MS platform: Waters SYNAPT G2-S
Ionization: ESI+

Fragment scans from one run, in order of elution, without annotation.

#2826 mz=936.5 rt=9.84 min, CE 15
936.7 38
936.1 100
927.7 43
927.0 32
916.9 38
912.5 31
898.4 26
829.9 23
826.4 29
597.1 22

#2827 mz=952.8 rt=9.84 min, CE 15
952.7 54
952.5 100
949.9 60
946.8 66
942.7 71
940.1 54
923.1 58
908.9 64
893.2 61
824.5 73

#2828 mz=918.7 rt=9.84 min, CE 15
910.8 70
910.7 94
907.7 100
875.6 70
874.6 98
868.5 69
844.0 72
827.3 68
788.2 67
785.8 88

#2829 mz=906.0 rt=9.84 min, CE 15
904.2 47
852.2 96
826.5 91
817.9 42
812.7 100
803.0 34
791.3 37
759.0 47
678.3 43
170.4 62

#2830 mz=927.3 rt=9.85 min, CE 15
927.0 48
915.7 50
911.5 61
905.7 100
901.7 46
883.2 53
838.2 46
834.5 47
815.6 73
758.5 52

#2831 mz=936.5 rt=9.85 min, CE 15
936.8 63
934.4 50
933.2 53
929.9 56
927.9 100
919.6 64
903.5 52
868.9 49
774.0 46
735.3 50

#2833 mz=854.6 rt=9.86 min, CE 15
826.0 60
817.2 81
816.6 53
811.1 60
804.5 67
797.1 72
793.6 60
788.9 94
85.9 100
56.1 69

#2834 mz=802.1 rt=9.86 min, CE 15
801.8 39
792.1 42
786.0 21
774.7 30
742.2 38
727.9 22
713.4 40
194.6 45
86.1 32
81.5 100

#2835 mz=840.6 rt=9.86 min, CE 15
840.7 60
827.2 47
820.8 49
815.6 76
784.3 94
748.6 61
746.4 65
741.2 59
701.9 100
120.1 48

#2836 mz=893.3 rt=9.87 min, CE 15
893.5 54
890.6 58
879.7 100
877.1 75
872.4 56
867.6 87
828.1 58
715.7 60
90.2 96
84.1 51

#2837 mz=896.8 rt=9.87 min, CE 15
897.1 41
897.1 55
895.0 48
876.2 100
853.3 47
850.3 42
834.4 43
803.4 45
653.0 53
353.2 57

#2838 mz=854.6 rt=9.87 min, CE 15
854.6 61
842.1 46
827.4 43
824.4 39
774.2 42
769.5 42
764.0 45
717.9 49
181.8 100
94.5 45

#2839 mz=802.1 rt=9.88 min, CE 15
801.8 61
792.8 71
764.0 60
741.7 95
727.4 56
672.3 65
597.8 59
136.1 81
129.1 100
84.1 63

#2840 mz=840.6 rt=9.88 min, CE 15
840.9 65
840.6 100
840.4 68
840.4 80
839.0 77
827.7 87
740.7 63
703.9 63
684.2 93
129.1 65

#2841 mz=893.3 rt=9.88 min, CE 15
893.5 43
879.2 38
877.7 93
867.1 41
861.5 38
825.7 36
816.6 100
807.8 55
726.9 39
120.1 40

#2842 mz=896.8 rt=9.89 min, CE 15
888.2 100
872.7 82
857.3 70
855.1 69
831.2 75
827.9 81
800.3 69
751.3 65
523.5 64
129.1 73

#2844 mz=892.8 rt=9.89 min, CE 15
861.5 87
831.9 83
807.8 80
807.0 64
787.7 100
759.0 60
237.9 64
160.9 64
73.1 80
66.2 68

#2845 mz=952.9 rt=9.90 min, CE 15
953.3 52
953.2 47
951.3 70
950.1 46
946.3 51
942.0 64
930.8 54
906.8 100
896.8 73
849.3 42

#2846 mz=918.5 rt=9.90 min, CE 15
918.8 37
918.5 51
918.4 53
917.0 37
907.4 40
871.7 66
784.8 42
759.3 43
757.5 100
746.7 35

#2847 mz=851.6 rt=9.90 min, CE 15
851.7 43
846.4 100
817.0 76
814.0 52
757.7 41
692.1 42
684.0 42
559.8 72
167.4 42
120.1 54

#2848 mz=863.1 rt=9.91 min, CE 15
863.4 100
863.2 54
861.5 42
833.6 56
818.4 53
776.1 47
737.5 52
361.2 96
110.1 55
86.1 49

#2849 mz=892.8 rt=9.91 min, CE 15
892.8 56
892.7 53
878.1 59
875.5 54
851.7 48
826.8 68
804.4 48
779.4 100
129.1 43
84.1 57

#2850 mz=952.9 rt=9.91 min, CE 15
947.1 98
938.3 66
928.0 68
919.7 81
905.4 78
896.6 76
868.5 100
809.4 67
786.7 66
786.1 74

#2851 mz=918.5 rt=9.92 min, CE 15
908.4 71
896.7 65
882.9 74
854.5 88
829.0 84
828.9 100
823.2 70
806.7 84
756.9 69
610.4 72

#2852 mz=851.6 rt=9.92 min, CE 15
851.4 25
839.6 25
793.6 29
763.3 26
745.9 20
734.2 21
729.0 39
369.1 100
136.1 21
86.1 39

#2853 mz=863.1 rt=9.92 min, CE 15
834.0 70
830.1 61
816.3 57
814.4 58
814.1 79
802.1 100
786.9 64
694.2 60
617.5 56
120.1 63

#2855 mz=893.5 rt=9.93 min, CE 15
855.9 55
840.7 63
814.8 56
797.2 78
238.3 60
91.9 76
60.9 76
60.7 55
60.2 88
52.8 100

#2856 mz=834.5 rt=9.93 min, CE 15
816.2 64
814.7 71
799.1 100
780.0 76
761.4 85
729.6 67
681.6 74
129.1 93
86.1 65
72.1 63

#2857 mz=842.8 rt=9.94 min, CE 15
833.1 34
824.5 93
823.0 35
821.2 32
821.0 29
811.2 29
774.6 69
676.4 34
378.4 100
86.1 36

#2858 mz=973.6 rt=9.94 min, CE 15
965.0 70
926.8 64
884.3 42
883.0 100
873.7 93
847.2 45
828.7 44
818.1 84
725.8 50
693.1 77
